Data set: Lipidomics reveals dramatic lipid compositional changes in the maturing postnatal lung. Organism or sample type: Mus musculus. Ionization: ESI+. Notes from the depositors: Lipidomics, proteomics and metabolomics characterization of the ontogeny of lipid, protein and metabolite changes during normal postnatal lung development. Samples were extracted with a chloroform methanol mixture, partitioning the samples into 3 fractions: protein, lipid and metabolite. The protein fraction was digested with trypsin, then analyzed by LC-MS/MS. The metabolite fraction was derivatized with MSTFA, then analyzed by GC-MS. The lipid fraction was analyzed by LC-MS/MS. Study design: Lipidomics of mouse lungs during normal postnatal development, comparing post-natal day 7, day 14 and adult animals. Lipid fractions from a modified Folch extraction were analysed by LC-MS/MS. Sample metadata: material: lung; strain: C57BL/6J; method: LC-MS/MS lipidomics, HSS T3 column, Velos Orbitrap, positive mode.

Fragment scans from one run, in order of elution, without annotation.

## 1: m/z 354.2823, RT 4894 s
103.0741 100
175.0707 64
336.3608 7
337.2341 31

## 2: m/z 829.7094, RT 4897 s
184.0204 100
646.4957 4
688.7037 8
769.7158 5
770.6631 18
771.6039 4
811.7869 30
812.7031 4

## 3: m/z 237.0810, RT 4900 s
116.9674 66
117.9707 33
134.9778 6
178.1212 4
195.0346 55
196.0380 100

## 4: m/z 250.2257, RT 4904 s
138.0778 100
140.1573 20
153.0764 33
178.1108 41
179.1348 39
190.0880 42
192.0854 5
193.2036 44
232.1109 28
233.0725 13

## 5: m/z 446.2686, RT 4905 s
100.1011 6
342.1286 4
386.0833 6
388.2466 5
388.9893 5
404.3532 5
410.3690 6
411.1747 6
428.2473 31
429.2430 35
430.0644 100

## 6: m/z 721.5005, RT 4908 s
184.0563 100
185.0932 20
267.1208 4
361.2650 5
385.4090 8
427.0641 6
469.4786 4
479.4149 7
483.4144 11
489.3957 5
493.4309 8
495.5903 7
501.3556 7
511.5653 7
521.6667 4
537.5632 19
551.6439 7
577.4581 7
580.6029 6
586.0409 4
597.5002 12
647.3989 5
660.7201 10
661.6375 32
663.5079 9
666.6957 8
685.7108 5
703.4883 36
704.7072 6

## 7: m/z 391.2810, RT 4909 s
113.0880 30
148.9307 100
166.9423 19
260.3263 4
261.0524 21
279.1105 88
373.1722 14
374.3338 5

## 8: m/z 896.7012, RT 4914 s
183.9816 42
311.2222 10
551.5129 72
575.5277 26
577.6000 16
597.5830 9
599.5605 39
601.6021 5
623.4946 32
625.5911 5
711.6581 5
811.6936 10
837.7129 14
838.6571 5
861.8080 4
878.8021 10
879.7916 100

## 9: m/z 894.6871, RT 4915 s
183.9768 32
549.5468 23
575.4741 14
579.5856 4
595.5488 8
597.4824 8
599.5714 5
621.5066 15
649.5602 5
709.6984 5
710.6084 5
711.6121 23
809.6733 14
834.6458 11
835.6069 100
836.6392 11
876.8361 8
877.8104 38

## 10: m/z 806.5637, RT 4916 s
184.0200 100
415.3143 4
507.5105 4
535.6028 7
550.3958 5
623.5598 16
624.5421 5
665.6013 26
682.7224 98
683.7098 15
746.9116 19
747.5669 87
748.5410 64
770.8231 6
771.6606 7
787.7579 5
788.7544 24
789.7734 10

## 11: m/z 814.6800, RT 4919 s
183.9573 100
184.9255 15
673.5787 11
771.4631 7
796.7096 25

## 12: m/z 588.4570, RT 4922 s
142.1187 12
156.1100 7
238.2090 6
253.1728 5
312.0955 5
372.2222 4
377.2469 4
383.3018 5
408.3597 6
415.2069 11
427.1254 5
439.2712 6
443.2527 6
453.3010 8
458.1554 14
465.3943 8
476.5776 6
477.7011 6
479.5820 5
499.3393 5
500.2519 11
501.4734 6
508.4651 4
512.4099 12
514.3362 8
527.4689 10
528.2543 19
529.2509 12
530.3909 22
533.0060 6
544.0425 7
552.4008 6
554.3283 8
556.3983 5
570.4205 100
571.4492 64

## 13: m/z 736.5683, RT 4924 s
184.0720 100
185.0756 25
186.0762 11

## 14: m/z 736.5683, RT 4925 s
184.0060 100
185.0024 28
186.0776 12
439.5104 7
663.4719 6
678.5032 4
701.6968 5
718.5912 14
719.4576 5

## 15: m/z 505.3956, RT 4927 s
167.1048 4
281.1653 12
283.0473 9
311.0818 6
323.1028 5
333.2501 5
349.0904 5
364.2687 15
375.2931 4
389.3663 4
404.2068 4
417.1655 8
418.3020 5
427.3356 7
429.1751 6
431.3059 6
443.4378 4
445.1602 19
446.5295 5
447.3019 25
448.2397 6
459.4434 4
463.5283 5
469.3664 12
470.3275 5
487.3826 100
488.3341 35
489.1070 9

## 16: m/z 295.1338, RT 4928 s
109.1197 5
123.1342 6
139.1325 7
159.1455 6
165.1494 6
166.1595 7
177.1367 7
179.2085 8
180.2318 5
193.1577 4
195.2010 6
221.2610 7
222.2130 9
223.2500 16
235.0872 28
236.0928 7
237.0720 71
238.2129 29
241.0013 5
249.1763 8
250.1584 5
252.2401 13
253.2138 18
259.2079 10
267.2847 6
277.1855 100
278.2762 21

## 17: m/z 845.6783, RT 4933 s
184.0170 100
185.0066 13
827.7864 16
828.8397 6

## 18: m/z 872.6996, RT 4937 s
183.9503 82
184.9867 7
551.5691 25
573.5023 15
575.4891 51
577.4912 12
599.4645 50
601.5073 8
837.7711 6
855.6742 100

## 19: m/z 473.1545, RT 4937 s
103.0748 10
116.9673 26
195.0349 100
237.0818 27
361.1535 17
417.2170 21

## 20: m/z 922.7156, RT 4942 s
311.2899 8
575.6119 19
576.5305 8
577.5662 100
599.5742 5
601.5852 18
603.6686 5
623.6083 18
625.6162 14
649.6124 27
837.6779 41
838.6724 4
862.5541 4
863.7600 5
887.5780 7
904.8458 7
905.8077 80

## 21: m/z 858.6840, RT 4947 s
184.0213 100
602.6428 7
675.5068 6
717.7405 18
734.6543 7
798.2634 4
799.6731 18
800.7306 5
840.7659 24
841.8055 10

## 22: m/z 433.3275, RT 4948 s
98.9836 100
149.0222 26
208.9516 25
210.9485 33
320.9173 7
322.9137 5
433.3286 5

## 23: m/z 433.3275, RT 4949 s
85.1205 26
99.0990 13
127.0977 60
141.1031 60
149.0035 14
209.0708 7
210.9005 10
239.2442 7
275.1972 84
289.1096 100
293.2058 28
307.2500 19
318.8962 10
320.9225 78
321.9745 6
322.9315 54
323.8824 5
359.2718 4
373.1982 7
375.1397 5
415.3261 44
416.4024 19

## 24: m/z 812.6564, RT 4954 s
183.9914 100
185.0169 10
627.5853 7
671.5248 16
728.5278 9
752.5642 8
753.6453 31
754.5660 17
769.5781 5
770.5607 6
794.6191 26
795.6425 6

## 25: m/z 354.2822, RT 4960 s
103.0527 100
175.0752 71
336.1704 6
337.2028 32

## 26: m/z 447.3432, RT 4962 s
85.0843 20
99.0782 16
141.0697 61
148.9540 4
289.1072 100
307.1386 32

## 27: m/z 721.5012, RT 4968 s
184.0394 100
185.0146 17
199.0630 4
239.1147 5
363.0713 5
401.2245 4
429.2629 5
445.2222 7
463.3675 6
483.4346 5
493.4320 6
497.3928 7
499.4113 6
511.2646 9
537.4733 18
553.4869 4
575.4939 8
580.5474 10
591.1923 6
597.5441 17
623.6638 7
633.7720 5
647.4274 20
661.3062 23
663.4906 6
665.5859 5
675.7068 5
685.6620 6
703.6321 56
704.4849 13

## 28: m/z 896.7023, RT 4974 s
184.0156 46
293.3500 4
311.2373 6
313.2656 5
549.4893 4
551.5171 76
575.5858 31
577.6160 11
597.5952 14
599.4976 30
600.4749 4
601.5834 11
623.5542 41
625.5748 4
811.7129 14
837.7542 17
838.7784 8
861.7714 5
878.8459 9
879.7394 100

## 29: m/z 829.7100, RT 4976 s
184.0116 100
184.9958 4
688.7666 6
769.8284 5
770.5448 18
771.5847 10
811.6968 32

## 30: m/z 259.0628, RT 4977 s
85.0959 4
93.0218 4
103.1195 4
114.0368 4
117.1413 20
138.9521 4
142.0253 8
151.0134 5
155.0138 8
171.1424 9
173.1654 13
177.1167 11
178.9736 5
181.0805 17
182.0328 12
185.0412 18
188.0780 10
196.0854 4
199.1429 61
200.0413 12
201.1086 26
202.1448 18
215.1509 18
216.0957 35
217.0711 16
218.0396 7
224.1049 15
229.1343 23
240.0276 6
241.1349 100
242.1270 57

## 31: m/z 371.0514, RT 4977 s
116.9674 14
195.0349 100
268.9481 8
285.0081 11
310.9948 9
329.0051 10
355.0677 10
371.0518 6

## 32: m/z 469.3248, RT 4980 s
171.0027 5
173.1094 5
211.0757 9
237.1735 8
253.1849 6
287.1418 6
297.2808 8
307.1932 7
321.2567 7
322.3004 6
325.2044 8
329.2238 79
330.2424 13
339.3208 7
352.3575 5
367.1598 7
381.3549 8
405.3491 10
408.3684 6
409.2794 35
410.2374 15
411.2175 20
423.2353 5
427.3621 9
433.3532 5
451.2313 100
452.2644 37
461.0659 18

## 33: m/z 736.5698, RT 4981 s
184.0722 100
185.0757 25
186.0764 10

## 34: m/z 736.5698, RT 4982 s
184.0331 100
185.0639 27
186.0044 11
439.4419 6
519.4665 4
663.4897 6
701.7230 9
718.7336 17
719.6548 5

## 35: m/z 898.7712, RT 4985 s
184.0934 11
551.6226 9
552.5845 6
576.8601 4
577.5305 22
599.5122 28
601.5806 35
603.5964 6
625.5294 20
839.6648 4
863.8153 8
880.8956 10
881.7910 100

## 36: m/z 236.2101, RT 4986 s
116.9673 40
134.9776 4
195.0347 100

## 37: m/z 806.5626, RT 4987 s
184.0190 100
392.4761 4
623.5566 17
665.6582 18
682.7450 70
683.8013 16
746.7821 9
747.5461 61
748.5782 41
770.6552 4
788.1033 6
788.8145 17

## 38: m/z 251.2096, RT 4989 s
98.1228 9
113.1225 4
123.0138 5
124.1475 9
137.1334 5
138.1578 11
139.0961 27
140.0535 4
153.1032 9
154.0949 100
178.1910 9
179.1335 25
180.0498 9
187.1396 5
191.1363 34
192.1393 7
193.1338 29
194.1573 48
205.0558 8
208.1694 8
209.0222 9
215.1174 7
217.1825 5
233.1822 45
234.1908 25

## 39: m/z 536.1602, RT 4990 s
149.0439 48
167.0544 17
221.0827 11
223.0621 8
225.0416 4
239.0932 6
261.9039 5
281.0493 49
299.0598 100
302.9066 7
320.9175 16
322.9125 8
341.0151 5
344.9742 27
358.8421 16
359.0256 17
392.8474 7
415.0341 29
417.8540 56
434.8575 4
451.8596 6
476.8669 26

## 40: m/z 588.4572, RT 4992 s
142.1438 17
211.1410 9
221.0891 8
267.1734 14
270.2254 13
300.1021 8
308.0516 7
315.2792 9
352.0315 13
354.3304 10
364.3794 11
369.1763 9
383.2141 8
384.2922 14
386.3864 9
426.2870 21
437.3122 7
457.1700 8
469.2348 17
476.4182 8
485.4897 7
487.2311 10
494.3010 9
501.4388 10
517.3483 11
528.4888 9
529.2313 22
530.3885 13
532.3586 8
544.4230 22
553.5800 7
558.6013 7
569.8972 12
570.5023 100
571.5143 71
572.4165 12
